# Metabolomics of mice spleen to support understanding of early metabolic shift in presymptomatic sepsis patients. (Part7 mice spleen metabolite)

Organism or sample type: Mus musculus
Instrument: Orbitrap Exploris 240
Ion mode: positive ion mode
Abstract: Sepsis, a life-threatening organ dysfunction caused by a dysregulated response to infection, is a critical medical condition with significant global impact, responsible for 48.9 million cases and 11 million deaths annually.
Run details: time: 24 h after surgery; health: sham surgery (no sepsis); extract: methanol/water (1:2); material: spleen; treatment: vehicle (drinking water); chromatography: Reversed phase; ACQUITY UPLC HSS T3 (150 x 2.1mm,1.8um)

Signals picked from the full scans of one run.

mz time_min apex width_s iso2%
359.193 5.07 3.6e5 3 -
478.270 5.07 2.8e5 3 -
201.123 5.08 1.8e6 3 -
427.266 5.08 1.7e6 3 -
274.176 5.08 1.6e6 3 -
345.225 5.08 1.3e6 3 -
391.719 5.08 7.9e5 3 -
307.122 5.08 5.1e5 2 -
501.267 5.08 4.5e5 3 -
199.144 5.08 3.8e5 5 -
314.091 5.10 2.2e6 3 -
630.998 5.10 1.7e6 3 -
223.118 5.10 8.9e5 17 -
627.175 5.10 8.5e5 3 -
402.271 5.10 7.2e5 5 -
437.772 5.10 6.4e5 3 -
245.100 5.10 4.0e5 12 -
421.722 5.10 3.1e5 3 -
269.113 5.11 1.1e6 3 -
359.265 5.11 1.0e6 3 -
303.166 5.11 6.6e5 3 -
446.236 5.11 4.6e5 3 -
374.240 5.11 3.4e5 3 -
529.273 5.11 2.8e5 3 -
306.081 5.12 2.0e6 3 -
488.235 5.12 1.2e6 3 -
435.740 5.12 1.1e6 3 -
331.234 5.12 9.1e5 3 -
326.182 5.12 8.1e5 3 -
420.230 5.12 5.6e5 3 -
276.138 5.12 4.8e5 3 -
322.055 5.12 4.2e5 3 -
331.198 5.12 3.8e5 3 -
418.230 5.12 3.5e5 3 -
332.182 5.13 1.5e6 3 -
225.121 5.13 1.3e6 3 -
361.245 5.13 1.1e6 3 -
596.268 5.13 9.1e5 3 -
556.236 5.13 5.3e5 2 -
508.288 5.13 4.6e5 3 -
271.075 5.13 4.4e5 5 -
726.927 5.13 4.2e5 3 -
442.278 5.13 4.1e5 3 -
401.214 5.13 3.6e5 3 -
471.220 5.13 3.3e5 3 -
484.954 5.14 1.2e6 3 -
207.080 5.14 5.3e5 3 -
546.806 5.14 4.9e5 3 -
342.166 5.14 3.3e5 3 -
617.974 5.14 3.2e5 3 -
364.873 5.14 2.9e5 3 -
387.271 5.15 2.8e6 3 -
151.096 5.15 2.6e6 3 -
488.972 5.15 1.9e6 3 -
268.127 5.15 9.9e5 3 -
89.060 5.15 8.5e5 3 -
344.674 5.15 8.4e5 3 -
147.076 5.15 7.2e5 3 -
507.979 5.15 6.4e5 3 -
732.954 5.15 6.4e5 3 -
239.103 5.15 5.8e5 3 -
528.799 5.15 5.2e5 3 -
229.118 5.15 5.2e5 3 -
352.868 5.15 4.3e5 3 -
302.111 5.15 4.2e5 3 -
444.779 5.15 4.1e5 2 -
485.236 5.15 3.0e5 3 -
173.078 5.15 2.8e5 3 -
241.118 5.16 9.9e5 3 -
296.124 5.16 8.3e5 3 -
258.145 5.16 7.8e5 4 -
240.134 5.16 7.3e5 3 -
245.113 5.16 4.2e5 2 -
519.975 5.16 4.1e5 3 -
368.229 5.16 3.5e5 3 -
381.213 5.16 3.1e5 3 -
259.129 5.17 7.2e5 3 -
533.293 5.17 4.3e5 3 -
444.593 5.17 3.6e5 3 -
455.225 5.17 3.0e5 2 -
292.169 5.19 2.5e6 3 -
187.108 5.19 2.2e6 3 -
550.223 5.19 2.1e6 2 -
90.055 5.19 2.1e6 3 -
467.225 5.19 1.8e6 5 -
114.055 5.19 1.0e6 3 -
291.049 5.19 9.3e5 3 -
203.103 5.19 7.2e5 3 -
666.386 5.19 6.4e5 3 -
314.111 5.19 6.2e5 3 -
177.087 5.19 6.0e5 5 -
567.101 5.19 5.0e5 3 -
138.043 5.19 3.7e5 3 -
619.354 5.19 3.0e5 3 -
275.075 5.20 3.2e6 4 -
253.118 5.20 1.5e6 3 -
359.204 5.20 5.5e5 2 -
159.028 5.20 4.2e5 4 -
668.373 5.20 3.4e5 2 -
334.690 5.21 2.2e6 3 -
573.648 5.21 2.1e6 3 -
302.195 5.21 6.3e5 3 -
430.739 5.21 5.2e5 3 -
430.488 5.21 4.4e5 3 -
452.617 5.21 3.5e5 3 -
99.044 5.21 3.2e5 3 -
678.422 5.21 3.1e5 3 -
603.383 5.21 2.8e5 3 -
262.645 5.22 5.9e5 3 -
524.282 5.22 5.0e5 3 -
362.086 5.22 4.0e5 3 -
328.696 5.22 2.9e5 2 -
344.206 5.22 2.9e5 3 -
72.081 5.23 3.2e6 2 -
310.140 5.23 2.2e6 3 -
208.133 5.23 9.8e5 5 -
331.234 5.23 9.5e5 3 -
527.980 5.23 8.6e5 3 -
441.209 5.23 8.5e5 2 -
555.252 5.23 6.7e5 3 -
290.135 5.23 4.9e5 3 -
272.124 5.23 4.3e5 3 -
211.105 5.24 2.0e6 3 -
478.251 5.24 7.1e5 3 -
431.159 5.24 5.7e5 2 -
190.121 5.24 4.6e5 2 -
289.048 5.24 4.4e5 3 -
389.251 5.24 4.1e5 3 -
431.214 5.24 3.0e5 3 -
513.964 5.24 2.9e5 3 -
365.218 5.25 1.8e6 3 -
372.671 5.25 1.1e6 3 -
629.325 5.25 7.3e5 3 -
451.230 5.25 5.0e5 3 -
429.188 5.25 4.7e5 3 -
354.213 5.25 3.9e5 3 -
317.182 5.25 3.4e5 3 -
375.260 5.25 3.1e5 3 -
335.151 5.26 2.1e6 3 -
290.086 5.26 1.9e6 4 -
302.182 5.26 1.4e6 3 -
324.192 5.26 1.4e6 3 -
395.229 5.26 1.1e6 3 -
407.250 5.26 1.1e6 3 -
535.201 5.26 9.9e5 3 -
345.213 5.26 7.7e5 3 -
669.295 5.26 7.6e5 3 -
485.576 5.26 7.6e5 3 -
727.861 5.26 6.9e5 3 -
488.259 5.26 6.8e5 3 -
306.060 5.26 4.9e5 4 -
153.054 5.26 4.3e5 3 -
549.617 5.26 3.2e5 3 -
402.271 5.26 2.8e5 3 -
120.066 5.28 2.0e6 3 -
241.116 5.28 1.5e6 3 -
283.129 5.28 1.3e6 3 -
260.160 5.28 1.2e6 3 -
201.123 5.28 8.3e5 3 -
288.155 5.28 6.4e5 3 -
442.748 5.28 6.2e5 3 -
447.270 5.28 4.9e5 3 -
171.113 5.28 3.5e5 3 -
357.213 5.28 3.1e5 3 -
260.197 5.29 1.7e6 3 -
364.742 5.29 1.7e6 3 -
327.190 5.29 7.4e5 3 -
348.177 5.29 7.3e5 3 -
516.770 5.29 6.6e5 3 -
482.708 5.29 6.5e5 3 -
466.739 5.29 3.9e5 3 -
237.090 5.29 3.7e5 2 -
373.701 5.30 2.6e6 3 -
333.192 5.30 9.7e5 3 -
359.240 5.30 6.4e5 5 -
578.962 5.30 3.3e5 3 -
279.690 5.30 2.7e5 3 -
346.197 5.31 1.2e6 3 -
235.111 5.31 1.1e6 3 -
661.316 5.31 8.5e5 3 -
387.272 5.31 5.3e5 3 -
229.663 5.31 5.1e5 2 -
746.395 5.31 3.1e5 3 -
626.364 5.31 2.8e5 2 -
239.137 5.32 2.4e6 3 -
320.175 5.32 1.9e6 3 -
560.286 5.32 1.6e6 3 -
455.284 5.32 1.2e6 3 -
118.086 5.32 1.2e6 76 24
488.283 5.32 5.1e5 3 -
317.079 5.32 4.7e5 3 -
218.152 5.32 4.5e5 3 -
551.323 5.32 4.5e5 3 -
361.245 5.32 3.9e5 3 -
199.144 5.32 3.9e5 3 -
255.111 5.32 2.9e5 3 -
375.239 5.33 1.0e6 3 -
724.030 5.33 8.5e5 3 -
723.829 5.33 7.3e5 3 -
724.231 5.33 4.9e5 3 -
302.196 5.33 4.5e5 3 -
723.628 5.33 3.9e5 4 -
749.433 5.33 3.0e5 4 -
603.525 5.33 2.8e5 3 -
375.188 5.34 2.3e6 3 -
153.041 5.34 1.5e6 3 -
359.229 5.34 1.2e6 3 -
116.071 5.34 1.1e6 4 -
285.083 5.34 1.0e6 3 -
192.138 5.34 8.8e5 5 -
388.256 5.34 8.6e5 3 -
80.049 5.34 7.4e5 134 -
307.065 5.34 6.5e5 3 -
347.192 5.34 6.4e5 3 -
518.265 5.34 5.6e5 3 -
397.169 5.34 5.6e5 2 -
452.740 5.34 5.2e5 3 -
539.326 5.34 4.5e5 3 -
193.132 5.34 4.4e5 3 -
417.198 5.34 4.4e5 3 -
430.278 5.34 4.2e5 3 -
462.785 5.34 4.0e5 3 -
397.219 5.34 3.9e5 3 -
749.633 5.34 3.3e5 3 -
274.140 5.34 3.2e5 3 -
389.203 5.34 3.2e5 3 -
385.256 5.34 3.0e5 5 -
362.086 5.35 3.1e6 3 -
363.753 5.35 1.6e6 3 -
391.183 5.35 1.2e6 3 -
776.462 5.35 9.3e5 3 -
297.108 5.35 8.4e5 3 -
311.124 5.35 7.9e5 3 -
292.169 5.35 7.8e5 3 -
373.256 5.35 6.0e5 2 -
293.113 5.35 5.7e5 3 -
235.658 5.35 5.7e5 3 -
350.219 5.35 5.6e5 3 -
501.266 5.35 5.3e5 3 -
130.086 5.35 5.0e5 3 -
434.730 5.35 4.1e5 3 -
389.251 5.35 4.0e5 3 -
391.236 5.35 3.7e5 2 -
267.643 5.36 3.3e6 3 -
534.278 5.36 2.5e6 3 8
201.123 5.36 2.2e6 3 -
316.127 5.36 1.3e6 3 -
279.134 5.36 1.2e6 3 -
782.416 5.36 1.1e6 2 -
377.714 5.36 6.3e5 2 -
294.689 5.36 5.3e5 3 -
373.281 5.36 4.7e5 3 -
556.260 5.36 4.3e5 3 -
572.324 5.36 4.0e5 3 -
594.686 5.36 3.9e5 3 -
576.785 5.36 3.3e5 3 -
429.745 5.36 2.9e5 3 -
402.702 5.36 2.8e5 3 -
203.139 5.36 2.8e5 3 -
499.239 5.37 1.8e6 3 -
531.176 5.37 6.6e5 3 -
290.171 5.37 6.4e5 3 -
520.772 5.37 6.2e5 3 -
266.092 5.37 6.0e5 3 -
275.125 5.37 4.7e5 3 -
363.689 5.37 3.1e5 3 -
291.119 5.37 3.0e5 3 -
486.937 5.37 3.0e5 3 -
90.055 5.37 2.9e5 4 -
389.238 5.37 2.7e5 4 -
442.277 5.39 9.5e5 3 -
565.761 5.39 9.3e5 3 -
491.609 5.39 7.1e5 3 -
549.792 5.39 3.3e5 3 -
490.786 5.40 1.2e6 3 -
348.177 5.40 1.0e6 3 -
524.767 5.40 1.0e6 3 -
517.262 5.40 7.7e5 3 -
366.214 5.40 5.9e5 3 -
424.211 5.40 5.2e5 3 -
459.254 5.40 3.3e5 3 -
411.225 5.41 1.7e6 3 -
359.265 5.41 9.6e5 3 -
584.297 5.41 9.0e5 3 -
683.876 5.41 6.1e5 4 -
375.235 5.41 6.0e5 3 -
455.261 5.41 5.8e5 3 -
336.711 5.41 3.2e5 3 -
456.587 5.41 3.1e5 3 -
485.359 5.42 1.1e6 3 -
472.252 5.43 2.4e6 3 -
282.142 5.43 1.3e6 3 -
278.117 5.43 1.2e6 3 -
345.250 5.43 9.3e5 3 -
343.198 5.43 6.3e5 3 -
548.316 5.43 5.3e5 3 -
161.092 5.43 3.6e5 2 -
144.065 5.43 3.0e5 3 -
494.700 5.43 2.9e5 3 -
431.711 5.43 2.8e5 3 -
349.659 5.44 1.1e6 3 -
546.987 5.44 9.5e5 3 -
583.284 5.44 6.3e5 3 -
393.250 5.44 5.7e5 3 -
235.111 5.44 4.9e5 3 -
388.255 5.44 3.9e5 3 -
225.087 5.44 3.6e5 3 -
167.082 5.44 3.4e5 3 -
706.422 5.44 3.4e5 3 -
820.482 5.44 3.2e5 3 -
391.201 5.45 1.5e6 3 -
241.118 5.45 8.6e5 3 -
495.286 5.45 8.2e5 3 -
467.259 5.45 6.0e5 3 -
298.115 5.45 5.7e5 3 -
374.198 5.45 5.1e5 3 -
274.091 5.45 4.7e5 3 -
747.388 5.45 4.5e5 3 -
253.107 5.45 4.4e5 3 -
698.309 5.45 4.0e5 3 -
259.129 5.45 3.2e5 3 -
338.171 5.46 2.0e6 3 -
465.292 5.46 1.8e6 3 -
288.203 5.46 1.1e6 3 -
360.701 5.46 9.9e5 3 -
602.339 5.46 5.6e5 3 -
401.895 5.46 5.0e5 3 -
318.202 5.46 4.8e5 5 -
359.228 5.46 4.4e5 2 -
675.368 5.46 4.2e5 3 -
338.186 5.46 3.8e5 3 -
303.095 5.46 3.7e5 3 -
493.644 5.47 1.8e6 3 -
361.198 5.47 1.7e6 3 -
512.651 5.47 5.4e5 3 -
739.962 5.47 3.6e5 3 -
148.060 5.47 2.9e5 3 -
340.198 5.49 1.3e6 3 -
401.287 5.49 4.3e5 3 -
612.304 5.50 1.5e6 3 -
406.567 5.50 1.4e6 3 -
342.159 5.50 8.0e5 3 -
306.166 5.50 4.2e5 3 -
328.148 5.50 3.3e5 3 -
419.244 5.50 3.1e5 3 -
355.198 5.50 2.8e5 3 -
373.706 5.51 2.7e6 3 -
320.175 5.51 1.8e6 3 -
389.690 5.51 1.6e6 4 -
746.404 5.51 1.3e6 3 -
609.347 5.51 1.3e6 3 -
199.144 5.51 1.0e6 3 -
310.174 5.51 9.3e5 3 -
310.140 5.51 9.2e5 3 -
434.280 5.51 7.9e5 3 -
775.068 5.51 7.3e5 3 -
252.159 5.51 6.5e5 6 -
581.553 5.51 5.9e5 3 -
581.803 5.51 5.8e5 3 -
472.949 5.51 5.5e5 3 -
708.920 5.51 4.8e5 3 -
778.374 5.51 4.0e5 3 -
402.199 5.51 3.9e5 3 -
593.353 5.51 3.6e5 3 -
289.856 5.51 3.2e5 3 -
231.134 5.52 3.1e6 3 -
219.134 5.52 1.6e6 3 -
157.110 5.52 1.2e6 3 -
196.118 5.52 1.2e6 3 -
640.378 5.52 8.3e5 3 -
354.115 5.52 6.5e5 3 -
690.883 5.52 5.7e5 3 -
387.272 5.52 5.1e5 3 -
303.166 5.52 4.8e5 3 -
460.925 5.52 4.4e5 3 -
137.087 5.52 4.3e5 3 -
427.254 5.52 4.1e5 3 -
325.148 5.52 4.1e5 3 -
156.104 5.52 4.1e5 3 -
401.185 5.52 3.7e5 3 -
402.271 5.52 3.6e5 3 -
530.953 5.52 3.5e5 3 -
644.304 5.52 3.0e5 3 -
290.171 5.52 2.8e5 4 -
243.098 5.53 3.1e6 3 -
507.170 5.53 2.6e6 3 -
416.227 5.53 2.0e6 3 -
485.188 5.53 1.1e6 3 -
81.033 5.53 6.9e5 3 -
281.053 5.53 6.7e5 3 -
117.055 5.53 5.8e5 3 -
99.044 5.53 5.0e5 3 -
296.194 5.53 4.7e5 3 -
563.005 5.53 4.5e5 3 -
126.118 5.53 3.9e5 3 -
556.345 5.53 3.5e5 4 -
286.176 5.53 3.2e5 5 -
104.053 5.54 3.0e6 3 -
359.240 5.54 1.6e6 3 -
689.347 5.54 6.0e5 3 -
